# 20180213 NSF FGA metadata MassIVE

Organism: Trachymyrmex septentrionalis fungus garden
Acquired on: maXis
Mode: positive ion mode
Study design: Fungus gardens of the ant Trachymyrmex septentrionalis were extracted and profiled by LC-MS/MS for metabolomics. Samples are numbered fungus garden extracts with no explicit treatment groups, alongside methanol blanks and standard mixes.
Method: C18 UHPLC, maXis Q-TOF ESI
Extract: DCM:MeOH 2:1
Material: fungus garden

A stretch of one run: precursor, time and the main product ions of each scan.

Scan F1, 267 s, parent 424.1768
136.0206:9 159.0336:6 160.1233:5 170.1178:100 171.1199:18 175.1287:5 194.0094:51 195.0150:8 195.9975:5 196.0817:5 209.1266:5 257.1888:11 267.1024:5 281.0784:13 296.0683:5 299.1005:12 305.1116:5 317.1426:5

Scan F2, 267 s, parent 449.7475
130.0625:16 157.0715:20 159.1166:60 188.0643:40 205.0914:18 218.1452:15 225.0963:46 226.0820:18 243.0998:22 270.1679:100 298.1502:33 302.1292:15 302.1664:17 303.1626:15 333.6971:15 342.1949:20 411.2375:29 411.2640:24

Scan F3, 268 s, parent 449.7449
157.0821:26 159.1095:91 188.0743:49 218.1555:20 225.0908:59 225.1215:19 226.0872:22 236.0842:22 237.0844:20 270.1604:100 270.2036:22 298.1534:73 302.1516:41 324.1835:22 332.1430:20 411.2440:26 411.2620:33 441.1846:21

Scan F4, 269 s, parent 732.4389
107.0417:29 111.0827:23 115.0782:35 117.1045:27 131.0775:19 133.0836:76 135.1042:20 146.0952:59 155.0940:24 177.1143:100 190.1248:19 221.1461:43 280.0852:20 309.1867:29 421.7192:19 422.2004:20 575.4955:20 701.4278:21

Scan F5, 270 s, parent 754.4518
102.0689:15 103.0783:15 117.0878:15 124.0862:8 133.0886:100 144.0706:9 144.0907:9 146.0981:12 159.0976:8 164.1037:9 166.0893:17 168.1195:9 177.1135:56 213.1047:9 221.1414:20 387.1435:9 389.1431:12 454.2507:15

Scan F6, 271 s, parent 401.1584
107.0612:17 121.0982:22 136.0821:19 143.0777:18 171.1186:18 187.0985:17 207.1131:20 245.9493:17 253.0561:20 259.1541:17 288.1247:18 305.0338:18 309.1659:18 373.9586:20 398.3376:100 398.3693:63 399.3322:76 399.3750:24

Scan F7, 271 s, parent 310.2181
100.0839:6 105.0744:9 128.0712:4 131.0811:4 133.0620:100 134.0643:15 151.0707:6 154.1012:4 182.1497:4 204.0307:4 210.1494:8 211.1122:48 211.1438:8 212.1118:18 212.1467:7 213.1104:4 215.0966:6 247.0877:4

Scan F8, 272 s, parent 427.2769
123.1213:50 140.1463:44 145.0585:20 175.0130:23 175.1617:25 199.0716:35 211.0704:25 213.0911:34 214.0906:18 223.0872:24 225.0968:39 237.0936:38 258.1717:45 259.1207:21 346.2793:27 375.1716:24 380.2834:44 427.2820:100

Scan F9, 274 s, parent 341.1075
107.0445:27 107.0846:24 131.0834:25 143.0882:26 147.0823:64 151.0324:32 155.0888:23 163.0354:100 171.1154:42 175.0795:25 199.1132:37 203.0750:29 219.0497:31 227.1089:26 233.1078:72 234.1113:25 241.1251:71 245.1174:23

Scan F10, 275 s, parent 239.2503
101.0867:7 101.1057:11 106.0664:5 107.0308:8 135.0375:5 136.0157:5 145.0709:6 153.0275:4 157.1720:100 158.1775:24 162.0521:7 163.1132:7 167.0056:5 171.0952:6 203.0547:5 203.0808:6 209.0741:5 225.9765:5

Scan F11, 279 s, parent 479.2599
100.1150:21 111.0505:11 119.0480:12 131.0816:11 169.1031:14 175.1285:10 225.0950:45 226.0975:20 237.0889:16 251.1276:100 252.1335:16 253.1903:17 284.1518:13 294.1657:11 315.1485:12 357.1549:14 379.2153:15 422.3077:11

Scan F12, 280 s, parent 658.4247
100.1179:24 133.0926:45 144.0723:15 175.1173:30 185.1127:18 196.0930:15 207.0609:15 210.1348:15 216.1356:46 216.1612:35 244.1396:100 244.1769:34 253.1609:15 323.2388:15 328.1598:17 332.1308:20 484.3271:37 543.2197:17

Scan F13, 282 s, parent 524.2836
100.1086:20 147.0837:12 184.0677:13 197.0942:18 206.0594:12 213.0875:100 214.1136:12 225.0900:91 236.1504:33 312.1972:32 313.1042:12 313.1953:18 349.2137:13 425.1738:22 464.5042:16 475.1345:15 477.0366:13 509.0634:13

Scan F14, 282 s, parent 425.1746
102.0997:30 107.0494:61 123.1233:22 169.0972:21 183.0828:50 197.0946:21 211.0769:65 212.0834:29 213.0877:64 213.1046:44 214.0883:40 225.0940:100 226.0990:36 237.0985:51 239.0973:26 305.1142:20 331.1262:31 331.2132:20

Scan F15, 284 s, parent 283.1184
109.1028:9 110.1179:11 119.0499:100 120.0485:20 130.0552:11 132.9951:9 135.0817:9 149.1277:12 156.1505:9 157.0871:9 163.0843:18 167.0204:9 167.9962:12 177.1199:10 208.1321:21 219.0918:9 221.0965:10 236.1905:9

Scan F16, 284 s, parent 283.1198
117.0650:8 119.0467:100 120.0510:7 136.0821:7 149.1028:9 155.0295:7 167.9838:8 171.1199:7 182.1454:8 183.0930:9 189.0426:7 195.1369:15 197.0694:7 205.1373:7 236.0437:9 236.2084:10 264.2076:8 264.2662:7

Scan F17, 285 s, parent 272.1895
95.0880:19 101.1226:14 109.0701:12 111.0802:21 125.0990:13 137.0953:23 143.1212:14 149.1335:39 151.1474:21 167.1482:53 191.1409:17 193.1059:12 193.1731:12 195.1383:100 196.1458:20 225.1986:72 226.1982:24 270.2173:17

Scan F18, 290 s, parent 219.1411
95.0838:18 105.0733:27 107.0542:54 108.0536:18 117.0724:19 121.0693:48 123.0494:28 131.0916:23 135.0413:56 135.0796:24 149.0609:99 159.0903:19 161.1456:24 162.0729:19 164.0800:50 177.0975:100 178.0875:24 178.1205:17

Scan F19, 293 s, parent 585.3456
123.1152:21 159.0884:18 202.0879:20 202.1102:38 202.1367:24 216.1216:100 216.1475:51 217.1309:15 284.1763:13 308.1465:11 324.2078:30 324.2671:36 325.2742:21 371.2175:49 371.2751:35 372.2079:15 558.0143:21 585.3395:25

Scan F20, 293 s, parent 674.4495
97.0762:19 99.1112:19 100.1089:57 151.1042:15 175.1084:35 185.0984:100 213.0973:13 285.1747:20 302.1756:18 302.2200:22 319.1357:26 331.1046:15 344.1818:23 481.1942:14 500.3013:33 501.2656:18 627.3091:14 671.3477:14

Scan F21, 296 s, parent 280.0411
105.0750:31 107.0582:21 107.0922:27 108.0929:19 121.0671:19 135.0865:38 149.1048:63 150.0926:22 150.1106:21 151.0909:18 163.1179:86 177.1323:53 178.1383:29 221.9547:18 233.1987:100 233.2350:30 234.1869:43 247.0799:30

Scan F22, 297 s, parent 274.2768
102.0900:54 102.1119:23 102.9779:33 106.0779:38 109.0608:29 132.0290:25 170.0920:25 171.0839:29 173.1467:23 212.2099:24 223.9416:23 230.2495:48 231.1213:23 241.2536:41 248.1221:26 256.2548:100 256.3046:37 272.2449:35

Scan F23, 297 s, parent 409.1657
99.1025:49 138.1143:56 146.9404:50 162.1194:47 168.0025:100 195.0800:48 196.1316:59 211.0416:49 211.1640:62 225.0861:53 248.1660:54 274.0900:56 278.2163:58 289.0878:62 289.1645:79 290.1055:58 350.2304:62 381.0582:47

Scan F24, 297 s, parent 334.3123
95.0825:57 100.0393:60 105.0607:62 107.0856:99 135.1186:57 137.1048:67 147.1108:100 150.1104:63 159.1273:66 168.1552:59 173.1010:71 191.1629:68 219.1705:58 236.0966:69 237.1628:62 241.1967:65 277.1689:78 286.1497:62

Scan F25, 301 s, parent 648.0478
163.0705:20 167.9967:48 178.1133:26 179.1013:18 207.0717:25 215.0674:17 221.0849:29 222.0897:23 231.0145:100 231.0559:32 232.0228:18 251.0617:31 251.1033:21 252.0602:18 299.0378:27 354.1243:19 409.1682:41 630.1907:20

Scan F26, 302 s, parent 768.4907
143.1165:11 198.1118:22 199.1169:11 269.1522:75 270.1966:14 354.2378:16 360.1773:10 361.1913:16 382.2445:36 383.2515:23 384.2536:12 409.1723:100 410.6841:13 437.2028:10 463.3153:11 481.3237:33 482.3247:24 538.3299:33

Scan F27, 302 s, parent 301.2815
165.1220:8 183.1270:7 185.0718:9 197.1422:7 206.1256:9 211.0534:11 215.1521:10 222.1836:9 225.0582:7 236.0673:8 240.1973:8 240.2398:100 242.2589:11 245.0955:8 249.1851:8 253.1582:8 255.2374:10 256.2629:8

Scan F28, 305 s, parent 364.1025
107.0479:5 119.0340:6 129.0768:6 136.0219:12 137.1353:5 152.0190:5 152.0578:5 165.0691:7 167.0830:9 170.0710:8 178.0796:5 185.0961:27 186.1388:5 194.0698:5 198.0717:7 213.0910:100 214.0987:17 217.1052:6

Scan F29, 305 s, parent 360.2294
95.0779:16 133.0243:16 139.0837:23 159.0797:16 165.1401:20 167.0775:16 170.1439:16 194.1132:18 215.1846:16 225.1749:16 237.1255:100 237.1752:27 238.1284:45 286.1624:16 302.2159:20 314.2472:17 315.1667:47 343.1473:17

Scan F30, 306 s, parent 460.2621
98.0897:5 100.1205:5 107.0517:8 109.1059:10 119.0484:9 131.0649:7 213.0886:9 225.0919:5 235.0498:5 244.1152:100 245.1163:22 291.0667:6 360.1769:21 361.1864:15 378.3533:6 379.3140:5 444.1099:6 458.1363:5
